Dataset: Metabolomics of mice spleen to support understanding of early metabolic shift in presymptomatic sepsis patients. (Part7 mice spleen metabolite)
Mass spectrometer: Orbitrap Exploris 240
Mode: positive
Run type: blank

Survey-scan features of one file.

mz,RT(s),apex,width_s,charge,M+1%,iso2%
554.176,705,5.0e5,5,1,51,34
87.080,707,2.7e7,13,-,-,-
658.510,707,5.3e5,7,1,34,-
87.080,709,2.6e7,7,-,-,-
430.389,710,7.4e5,5,1,26,-
614.484,710,6.5e5,7,1,36,10
73.065,711,6.3e6,3,-,-,-
570.458,711,7.5e5,7,-,-,-
526.431,714,7.1e5,9,1,31,-
87.080,716,2.6e7,5,-,-,-
482.405,716,7.6e5,8,1,28,-
87.080,718,2.6e7,6,-,-,-
73.065,719,6.3e6,9,-,-,-
438.379,719,5.5e5,9,-,-,-
73.065,725,6.1e6,8,-,-,-
72.081,727,4.6e6,120,-,-,-
256.264,731,4.1e6,6,1,17,-
278.245,731,9.2e5,5,1,17,-
87.080,738,2.7e7,9,1,0,-
73.065,743,6.5e6,5,-,-,-
101.096,743,5.2e6,10,-,-,-
87.080,743,2.7e7,7,-,-,-
87.080,752,2.6e7,3,-,-,-
73.065,752,6.1e6,3,-,-,-
87.080,754,2.7e7,17,-,-,-
73.065,754,6.5e6,9,-,-,-
73.065,758,6.0e6,3,-,-,-
132.958,761,2.0e6,28,-,-,-
540.447,768,4.8e5,12,1,31,-
73.065,769,6.4e6,7,-,-,-
87.080,774,2.6e7,4,-,-,-
282.279,775,1.1e6,7,1,21,-
73.065,779,6.5e6,10,-,-,-
353.266,781,6.9e6,7,1,20,3
331.284,781,4.2e6,6,1,22,2
313.274,781,2.1e6,6,1,20,-
348.311,781,8.1e5,6,1,22,-
369.240,781,6.9e5,7,1,24,-
87.080,782,2.7e7,9,-,-,-
72.081,788,4.4e6,66,-,-,-
87.080,789,2.5e7,3,1,0,-
73.065,794,6.3e6,10,-,-,-
73.065,808,6.1e6,13,-,-,-
73.065,816,5.9e6,3,-,-,-
73.065,822,6.2e6,3,-,-,-
101.096,829,5.2e6,23,-,-,-
87.080,831,2.7e7,11,-,-,-
73.065,831,6.8e6,20,-,-,-
654.259,841,5.5e5,45,1,34,-
87.080,844,2.6e7,9,-,-,-
73.065,852,6.2e6,9,-,-,-
72.081,859,4.9e6,36,-,-,-
101.096,862,5.2e6,3,-,-,-
87.080,863,2.6e7,10,-,-,-
73.065,863,6.1e6,5,-,-,-
73.065,866,6.3e6,5,-,-,-
87.080,869,2.6e7,4,-,-,-
101.096,875,5.2e6,26,-,-,-
312.326,877,2.9e6,15,1,21,-
87.080,878,2.6e7,9,-,-,-
72.081,881,4.9e6,26,-,-,-
87.080,892,2.6e7,11,-,-,-
101.096,892,5.2e6,4,-,-,-
101.096,896,5.1e6,5,-,-,-
